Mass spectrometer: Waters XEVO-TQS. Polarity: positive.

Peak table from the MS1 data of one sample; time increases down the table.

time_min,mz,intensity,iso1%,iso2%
0.32,686.755,7.4e6,-,-
1.53,570.387,1.4e7,-,-
1.58,516.682,1.4e7,-,-
1.58,326.049,1.3e7,-,-
1.63,305.628,1.4e7,-,-
1.63,570.707,1.3e7,-,-
1.69,402.035,1.5e7,-,-
1.69,326.433,1.4e7,-,-
1.74,401.907,1.2e7,-,-
1.95,267.922,1.4e7,-,-
2.00,570.451,1.4e7,-,-
2.11,326.305,1.2e7,-,-
2.16,686.307,8.6e6,-,-
2.22,760.235,1.4e7,-,-
2.22,685.347,1.3e7,-,-
2.22,685.475,1.1e7,-,-
2.22,685.411,1.1e7,-,-
2.22,683.426,9.0e6,-,-
2.27,686.051,1.2e7,-,-
2.27,685.283,1.2e7,-,-
2.27,685.987,1.2e7,-,-
2.27,326.369,1.2e7,-,-
2.27,685.219,1.2e7,-,-
2.27,686.179,1.0e7,-,-
2.32,685.091,1.5e7,-,-
2.32,686.243,1.1e7,-,-
2.32,757.355,1.0e7,-,-
2.32,402.611,8.9e6,-,-
2.32,761.003,7.9e6,-,-
2.32,389.297,7.0e6,-,-
2.32,833.842,6.8e6,-,-
2.32,609.625,6.4e6,-,-
2.37,267.858,1.4e7,-,-
2.37,267.794,1.1e7,-,-
2.69,118.177,1.2e7,-,-
2.69,760.427,9.7e6,-,-
2.69,832.690,8.8e6,-,-
2.69,832.946,8.6e6,-,-
2.69,760.555,8.4e6,-,-
2.74,570.323,1.3e7,-,-
2.74,570.131,1.2e7,-,-
2.74,240.586,1.0e7,-,-
2.74,490.373,1.0e7,-,-
2.74,117.857,9.1e6,-,-
2.74,118.305,9.0e6,-,-
2.74,389.361,8.6e6,-,-
2.74,709.669,8.6e6,-,-
2.74,389.104,8.4e6,-,-
2.79,488.005,1.1e7,-,-
2.79,402.548,1.0e7,-,-
2.79,325.921,8.6e6,-,-
2.79,542.350,8.4e6,-,-
2.79,570.771,8.3e6,-,-
2.79,489.733,8.0e6,-,-
2.79,542.478,8.0e6,-,-
2.79,401.779,7.8e6,-,-
2.79,488.581,7.2e6,-,-
2.85,570.515,1.2e7,-,-
2.85,488.517,1.1e7,-,-
2.85,570.643,1.1e7,-,-
2.85,490.437,7.7e6,-,-
2.85,665.888,7.4e6,-,-
2.90,388.656,1.4e7,-,-
2.90,326.177,1.2e7,-,-
2.90,488.133,9.2e6,-,-
2.90,460.672,9.0e6,-,-
2.90,326.626,7.6e6,-,-
2.95,570.195,1.3e7,-,-
2.95,487.941,1.0e7,-,-
2.95,666.016,8.4e6,-,-
3.01,117.921,8.8e6,-,-
3.06,488.325,9.9e6,-,-
3.11,362.794,1.1e7,-,-
3.11,570.067,1.1e7,-,-
3.11,570.835,8.1e6,-,-
3.11,754.218,8.1e6,-,-
3.11,542.286,7.8e6,-,-
3.11,760.619,7.4e6,-,-
3.16,239.754,9.1e6,-,-
3.16,331.555,8.2e6,-,-
3.22,181.175,1.4e7,-,-
3.22,334.884,8.3e6,-,-
3.22,362.858,7.9e6,-,-
3.27,761.067,8.1e6,-,-
3.27,833.586,7.9e6,-,-
3.27,430.329,7.6e6,-,-
3.32,180.727,1.3e7,-,-
3.32,180.599,1.1e7,-,-
3.32,181.303,1.0e7,-,-
3.38,180.791,1.5e7,-,-
3.38,149.804,1.3e7,-,-
3.38,180.663,1.1e7,-,-
3.38,140.393,8.9e6,-,-
3.43,118.241,1.2e7,-,-
3.43,118.049,1.1e7,-,-
3.43,117.985,1.1e7,-,-
3.48,401.971,1.4e7,-,-
3.48,666.080,1.2e7,-,-
3.48,401.907,1.2e7,-,-
3.53,150.317,1.5e7,-,-
3.53,831.666,1.4e7,-,-
3.53,831.730,1.4e7,-,-
3.53,832.370,1.3e7,-,-
3.53,490.181,1.3e7,-,-
3.53,832.562,1.3e7,-,-
3.53,833.138,1.2e7,-,-
3.53,402.483,1.2e7,-,-
3.53,622.106,1.2e7,-,-
3.53,833.906,1.2e7,-,-
3.53,326.113,1.2e7,-,-
3.53,832.946,1.2e7,-,-
3.53,832.626,1.2e7,-,-
3.53,833.522,1.2e7,-,-
3.53,534.349,1.1e7,-,-
3.53,621.914,1.1e7,-,-
3.53,831.538,1.1e7,-,-
3.53,710.438,1.1e7,-,-
3.53,533.773,1.1e7,-,-
3.53,666.016,1.1e7,-,-
3.53,149.676,1.1e7,-,-
3.53,621.850,1.0e7,-,-
3.53,150.381,1.0e7,-,-
3.53,326.498,1.0e7,-,-
3.53,488.261,9.8e6,-,-
3.53,834.098,9.1e6,-,-
3.53,446.269,8.9e6,-,-
3.53,325.985,8.8e6,-,-
3.59,402.099,1.5e7,-,-
3.59,832.114,1.5e7,-,-
3.59,686.051,1.4e7,-,-
3.59,402.355,1.4e7,-,-
3.59,832.178,1.4e7,-,-
3.59,757.419,1.4e7,-,-
3.59,622.170,1.4e7,-,-
3.59,760.299,1.4e7,-,-
3.59,831.794,1.4e7,-,-
3.59,686.179,1.4e7,-,-
3.59,578.324,1.4e7,-,-
3.59,831.922,1.3e7,-,-
3.59,533.837,1.3e7,-,-
3.59,622.042,1.3e7,-,-
3.59,832.050,1.3e7,-,-
3.59,832.242,1.3e7,-,-
3.59,534.093,1.3e7,-,-
3.59,685.539,1.3e7,-,-
3.59,149.740,1.3e7,-,-
3.59,832.818,1.3e7,-,-
3.59,534.285,1.3e7,-,-
3.59,578.068,1.3e7,-,-
3.59,578.452,1.2e7,-,-
3.59,578.388,1.2e7,-,-
3.59,534.413,1.2e7,-,-
3.59,760.363,1.2e7,-,-
3.59,832.498,1.2e7,-,-
3.59,305.628,1.2e7,-,-
3.59,832.306,1.2e7,-,-
3.59,832.434,1.2e7,-,-
3.59,833.074,1.2e7,-,-
3.59,709.925,1.2e7,-,-
3.59,710.118,1.1e7,-,-
3.59,710.374,1.1e7,-,-
3.59,490.053,1.1e7,-,-
3.59,326.049,1.1e7,-,-
3.59,760.427,1.1e7,-,-
3.59,489.797,1.0e7,-,-
3.59,621.786,1.0e7,-,-
3.59,833.842,9.9e6,-,-
3.59,570.003,9.8e6,-,-
3.59,709.733,9.6e6,-,-
3.59,833.714,9.3e6,-,-
3.59,833.330,9.2e6,-,-
3.59,488.581,8.3e6,-,-
3.59,666.528,8.1e6,-,-
3.64,610.009,1.5e7,-,-
3.64,685.923,1.4e7,-,-
3.64,759.339,1.4e7,-,-
3.64,577.940,1.4e7,-,-
3.64,685.603,1.4e7,-,-
3.64,685.475,1.4e7,-,-
3.64,760.171,1.4e7,-,-
3.64,609.945,1.4e7,-,-
3.64,609.817,1.4e7,-,-
3.64,578.004,1.4e7,-,-
3.64,622.234,1.4e7,-,-
3.64,686.115,1.3e7,-,-
3.64,666.272,1.3e7,-,-
3.64,685.795,1.3e7,-,-
3.64,609.753,1.3e7,-,-
3.64,577.876,1.3e7,-,-
3.64,683.426,1.2e7,-,-
3.64,578.196,1.2e7,-,-
3.64,533.901,1.2e7,-,-
3.64,831.602,1.2e7,-,-
3.64,622.298,1.2e7,-,-
3.64,685.347,1.2e7,-,-
3.64,533.965,1.2e7,-,-
3.64,833.010,1.2e7,-,-
3.64,490.309,1.1e7,-,-
3.64,832.690,1.1e7,-,-
3.64,833.458,1.1e7,-,-
